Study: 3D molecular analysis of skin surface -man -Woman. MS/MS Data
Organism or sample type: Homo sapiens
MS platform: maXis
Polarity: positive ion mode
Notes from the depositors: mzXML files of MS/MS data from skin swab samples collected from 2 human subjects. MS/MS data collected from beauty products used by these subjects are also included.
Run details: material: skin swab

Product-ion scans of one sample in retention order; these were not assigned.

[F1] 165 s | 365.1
[365.3 ... 5.28; 365.2 ... 5.15; 365.2 ... 6.00; 365.1 ... 100.00; 364.9 ... 5.28; 363.2 ... 4.56; 361.2 ... 4.80; 347.6 ... 6.12; 324.1 ... 6.00; 319.2 ... 9.23; 302.2 ... 5.28; 299.4 ... 4.56; 280.9 ... 5.04; 272.1 ... 4.68; 254.4 ... 5.87; 253.9 ... 6.48; 233.1 ... 5.76; 131.0 ... 5.15]

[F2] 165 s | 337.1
[337.2 ... 3.56; 337.1 ... 100.00; 337.1 ... 12.26; 337.0 ... 5.53; 335.2 ... 16.60; 310.9 ... 8.30; 246.2 ... 2.37; 244.3 ... 16.60; 192.7 ... 2.37; 190.5 ... 4.74; 185.1 ... 10.28; 162.5 ... 5.93; 162.5 ... 20.56; 129.0 ... 9.09]

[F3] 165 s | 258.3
[258.3 ... 61.13; 256.3 ... 74.07; 247.1 ... 94.43; 241.1 ... 44.43; 237.2 ... 70.36; 199.5 ... 35.18; 196.9 ... 68.51; 190.0 ... 11.11; 183.0 ... 53.71; 165.0 ... 79.64; 124.0 ... 100.00; 88.8 ... 74.07]

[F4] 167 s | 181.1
[179.1 ... 15.77; 163.1 ... 18.92; 160.0 ... 11.26; 144.0 ... 10.81; 142.0 ... 100.00; 141.9 ... 17.57; 114.0 ... 18.92; 104.3 ... 22.07; 104.0 ... 15.32]

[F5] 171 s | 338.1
[338.1 ... 100.00; 337.8 ... 13.73; 334.0 ... 15.69; 318.2 ... 28.43; 315.0 ... 22.54; 311.9 ... 39.23; 297.5 ... 25.49; 295.2 ... 33.33; 279.1 ... 32.36; 274.9 ... 29.41; 245.0 ... 42.15; 236.5 ... 30.39; 196.3 ... 35.29; 150.8 ... 29.41; 149.0 ... 40.20; 142.8 ... 26.46; 131.0 ... 45.08; 125.1 ... 28.43]

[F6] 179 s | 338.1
[338.2 ... 18.67; 338.1 ... 100.00; 336.3 ... 9.33; 335.5 ... 5.33; 333.2 ... 14.66; 331.2 ... 24.01; 320.9 ... 22.00; 315.4 ... 23.33; 312.0 ... 4.00; 277.2 ... 11.34; 245.6 ... 39.32; 241.0 ... 34.00; 155.0 ... 22.68; 151.0 ... 12.00]

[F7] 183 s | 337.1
[337.1 ... 100.00; 335.2 ... 7.33; 297.1 ... 6.51; 295.2 ... 7.00; 295.0 ... 7.65; 279.0 ... 6.51; 276.3 ... 6.51; 252.8 ... 6.68; 243.6 ... 6.35; 226.6 ... 6.19; 223.2 ... 5.86; 223.0 ... 5.37; 194.2 ... 6.68; 182.0 ... 8.80; 165.0 ... 6.84; 148.2 ... 6.68; 140.0 ... 7.33; 111.1 ... 5.70]

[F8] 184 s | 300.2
[300.2 ... 100.00; 271.1 ... 27.12; 259.3 ... 18.62; 259.0 ... 25.00; 257.9 ... 19.68; 257.2 ... 22.88; 249.2 ... 18.09; 239.2 ... 23.94; 235.1 ... 32.45; 220.9 ... 23.40; 216.1 ... 22.88; 193.1 ... 34.57; 189.0 ... 27.66; 133.1 ... 21.28; 127.2 ... 15.95; 115.0 ... 29.79; 107.4 ... 14.37; 99.4 ... 31.91]

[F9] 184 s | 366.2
[366.1 ... 100.00; 332.3 ... 71.22; 321.4 ... 68.48; 305.2 ... 41.10; 304.4 ... 32.87; 289.1 ... 53.43; 287.1 ... 47.94; 285.2 ... 35.61; 284.0 ... 53.43; 241.5 ... 54.81; 233.6 ... 75.34; 231.9 ... 38.36; 214.0 ... 21.93; 192.5 ... 36.99; 182.1 ... 30.13; 140.3 ... 67.10; 109.1 ... 65.73; 104.1 ... 67.10]

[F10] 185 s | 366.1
[366.1 ... 100.00; 364.1 ... 26.62; 361.4 ... 16.89; 335.3 ... 29.21; 329.4 ... 22.72; 322.9 ... 17.53; 320.9 ... 27.27; 315.0 ... 30.53; 301.2 ... 23.38; 284.7 ... 28.57; 283.0 ... 27.92; 281.1 ... 24.68; 249.3 ... 27.92; 211.1 ... 24.02; 159.0 ... 18.83; 126.2 ... 27.27; 103.9 ... 40.91; 99.1 ... 30.53]

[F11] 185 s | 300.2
[300.2 ... 100.00; 285.3 ... 35.35; 275.3 ... 31.03; 275.2 ... 12.93; 273.9 ... 30.18; 267.2 ... 35.35; 262.2 ... 37.06; 258.3 ... 40.53; 257.2 ... 25.00; 250.2 ... 14.66; 240.2 ... 30.18; 239.2 ... 33.62; 203.3 ... 30.18; 201.2 ... 30.18; 193.1 ... 36.21; 169.2 ... 14.66; 136.9 ... 5.17]

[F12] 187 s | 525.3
[442.9 ... 17.19; 429.0 ... 34.38; 414.1 ... 18.75; 413.3 ... 32.03; 412.9 ... 31.23; 391.5 ... 100.00; 359.4 ... 53.91; 337.1 ... 12.50; 240.6 ... 4.69; 95.0 ... 4.69]
